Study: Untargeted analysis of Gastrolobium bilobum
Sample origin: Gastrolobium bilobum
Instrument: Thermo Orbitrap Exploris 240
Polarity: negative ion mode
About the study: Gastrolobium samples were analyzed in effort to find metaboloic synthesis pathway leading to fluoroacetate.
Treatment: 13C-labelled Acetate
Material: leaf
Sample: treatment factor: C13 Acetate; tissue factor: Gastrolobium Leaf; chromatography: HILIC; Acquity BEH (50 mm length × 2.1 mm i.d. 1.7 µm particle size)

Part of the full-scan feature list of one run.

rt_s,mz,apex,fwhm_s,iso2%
64,93.0206,2.0e5,1,-
64,197.0067,1.3e5,5,-
64,337.0188,1.1e5,3,-
64,57.0346,5.4e5,7,-
64,132.8679,1.9e5,5,-
64,147.0299,1.7e5,5,-
64,129.9758,8.8e4,1,-
64,71.0138,4.6e5,7,-
64,250.0028,2.8e5,7,-
64,280.0310,1.7e5,4,-
64,405.0062,1.3e5,6,-
64,174.0169,1.4e5,6,-
64,239.0296,1.6e5,6,-
64,353.1090,1.4e5,8,-
64,93.0079,4.6e5,11,-
64,88.0040,8.9e4,2,-
64,161.0820,7.9e4,4,-
65,91.0000,3.2e5,3,-
65,83.0138,2.0e5,7,-
65,339.1045,1.7e5,2,-
65,113.9914,7.8e4,3,-
65,68.0142,5.9e4,4,-
65,68.9958,9.0e4,2,-
65,364.0523,4.3e5,2,-
65,336.9990,3.2e5,2,-
65,275.0409,1.0e5,1,-
65,375.0157,9.5e4,2,-
65,339.0930,7.3e4,1,-
65,382.0627,2.3e5,1,-
65,319.0671,7.7e4,1,-
65,335.0984,7.4e4,2,-
65,296.9814,1.3e5,9,-
65,145.0143,4.8e5,4,-
65,175.0133,2.6e5,4,-
65,357.0047,2.3e5,2,-
65,322.1144,1.8e5,2,-
65,236.0412,2.6e5,3,-
65,101.0130,4.7e4,1,-
66,145.0028,7.0e4,1,-
66,380.0824,5.0e4,2,-
66,620.3257,4.5e4,1,-
66,263.0409,3.3e5,2,-
66,190.0357,3.3e5,3,-
66,492.3142,7.5e4,1,-
66,223.0460,6.1e4,1,-
66,221.0190,1.1e5,5,-
66,267.0358,6.9e4,3,-
66,525.1390,4.9e4,1,-
66,313.0986,2.6e5,4,-
66,294.0283,1.1e5,3,-
66,102.0196,1.0e5,3,-
66,91.0002,3.3e5,1,-
66,211.0936,2.1e5,2,-
67,184.0746,1.1e5,3,-
67,195.0510,2.0e5,7,-
67,91.0005,3.0e5,1,-
67,177.0405,4.9e4,2,-
67,281.0514,4.0e5,3,-
67,68.9958,5.9e4,2,-
67,436.2269,4.9e4,1,-
67,149.0455,1.5e5,2,-
67,191.0562,7.1e4,1,-
67,362.0153,5.4e4,1,-
67,325.0777,7.5e4,2,-
67,433.2081,6.0e4,2,-
67,175.0612,5.4e4,4,-
67,210.9830,2.8e5,2,-
67,228.0838,1.9e5,2,-
67,337.0778,1.1e5,2,-
67,304.0288,1.1e5,3,-
67,329.0853,9.2e4,1,-
67,309.0464,8.8e4,3,-
67,383.0829,6.8e4,2,-
67,209.9893,5.8e4,1,-
68,129.9758,1.0e5,4,-
68,311.0183,7.9e4,2,-
68,233.9360,5.6e4,1,-
68,297.1530,4.8e4,3,-
68,280.0311,1.3e5,2,-
68,292.0310,8.6e4,2,-
68,209.0666,4.4e4,3,-
68,253.0314,1.5e5,6,-
68,307.9348,7.9e4,4,-
68,340.9214,7.1e4,5,-
68,337.0187,5.8e4,4,-
68,57.9757,4.6e4,2,-
68,237.0088,1.7e5,3,-
68,250.0027,9.9e4,2,-
68,226.0125,8.8e4,2,-
68,238.0089,5.3e4,1,-
68,257.9867,4.9e4,1,-
68,287.1501,3.2e5,2,-
68,245.0071,5.1e4,1,-
68,405.0061,4.7e4,4,-
68,390.8702,4.9e4,1,-
68,80.0016,4.7e4,2,-
69,289.9242,4.8e4,2,-
69,371.0044,4.5e4,2,-
69,215.0924,4.3e4,3,-
69,228.9996,1.3e5,3,-
69,288.1535,6.1e4,2,-
69,299.9195,4.6e4,2,-
69,272.0259,1.4e5,6,-
69,418.0819,4.9e4,2,-
69,291.0727,1.4e5,3,-
69,362.8753,5.9e4,2,-
69,302.0453,1.4e5,2,-
69,358.0587,3.5e5,3,-
69,383.9903,1.3e5,3,-
69,360.9980,8.6e4,2,-
69,554.9963,5.6e4,4,-
69,323.0233,5.3e4,2,-
69,162.9399,4.4e4,2,-
70,311.0497,1.9e5,3,-
70,327.0236,1.2e5,3,-
70,390.8703,5.7e4,3,-
70,231.9394,5.2e4,1,-
70,487.1325,4.4e4,1,-
70,417.0787,2.3e5,3,-
70,282.0394,1.2e5,2,-
70,379.0370,5.6e4,2,-
70,388.9925,1.4e5,2,-
70,168.9894,7.1e4,2,-
70,488.9177,6.8e4,2,-
70,407.0521,4.9e5,4,-
70,204.0855,6.8e4,11,-
70,80.0016,5.0e4,1,-
70,436.8748,5.0e4,3,-
70,342.9870,3.1e5,3,-
70,391.1360,2.0e5,2,-
70,410.9743,7.7e4,3,-
70,280.0424,3.4e5,3,-
70,244.0587,5.6e4,2,-
70,359.0599,8.1e4,3,-
71,333.0941,8.6e4,4,-
71,111.0203,5.1e4,2,-
71,339.0932,2.2e5,3,-
71,291.0834,8.1e4,2,-
71,275.9060,6.6e4,9,-
71,144.9433,6.3e4,8,-
71,332.0735,7.2e4,4,-
71,212.0412,7.4e4,2,-
71,304.0284,6.7e4,2,-
71,245.9842,2.1e5,13,-
71,342.1041,1.9e5,2,-
71,308.0738,1.1e5,3,-
72,185.0222,6.1e4,5,-
72,147.0663,1.7e5,5,-
72,325.1140,1.2e5,2,-
72,159.8868,9.0e4,7,-
72,231.9388,5.3e4,1,-
72,328.0787,1.7e5,2,-
72,236.0125,4.5e4,1,-
72,197.9632,7.0e4,6,-
72,207.9186,3.4e5,8,-
72,228.9996,8.1e4,1,-
72,213.9166,5.5e4,1,-
72,227.0037,4.7e4,3,-
72,258.9159,1.8e5,9,-
72,194.9243,7.5e4,2,-
73,157.8719,1.2e5,16,-
73,195.9061,7.9e4,4,-
73,326.9034,5.6e4,4,-
73,452.2139,3.4e5,2,-
73,192.9286,1.7e5,7,-
73,215.8806,1.2e5,4,-
73,212.8847,2.6e5,5,-
73,258.0256,2.4e5,2,-
73,435.2235,1.8e5,2,-
73,239.9035,1.4e5,6,-
73,265.8772,7.8e4,3,-
73,141.8681,1.8e5,8,-
73,124.9840,1.4e5,4,-
73,102.9488,1.3e5,7,-
73,224.9088,2.7e5,6,-
73,245.8949,2.4e5,4,-
73,186.8976,2.4e5,5,-
73,240.9021,1.6e5,3,-
73,292.8964,6.1e4,4,-
73,82.9719,5.4e4,1,-
73,122.8944,4.7e4,5,-
73,243.8992,5.4e5,4,-
73,155.8742,2.0e5,16,-
73,213.8833,1.2e5,4,-
73,79.0176,6.1e4,2,-
73,170.8842,5.4e4,6,-
73,84.0091,1.2e5,2,-
73,68.9958,8.5e4,5,-
73,191.9320,7.1e4,2,-
73,210.8674,6.5e4,5,-
73,342.8773,5.1e4,5,-
74,316.7391,8.3e4,3,-
74,162.9399,8.1e4,3,-
74,248.9219,1.2e5,6,-
74,218.8763,4.3e4,4,-
74,188.8947,8.4e4,5,-
74,353.8489,6.3e4,5,-
74,444.1727,5.0e4,2,-
74,461.1665,6.4e4,2,-
74,478.1569,1.2e5,2,-
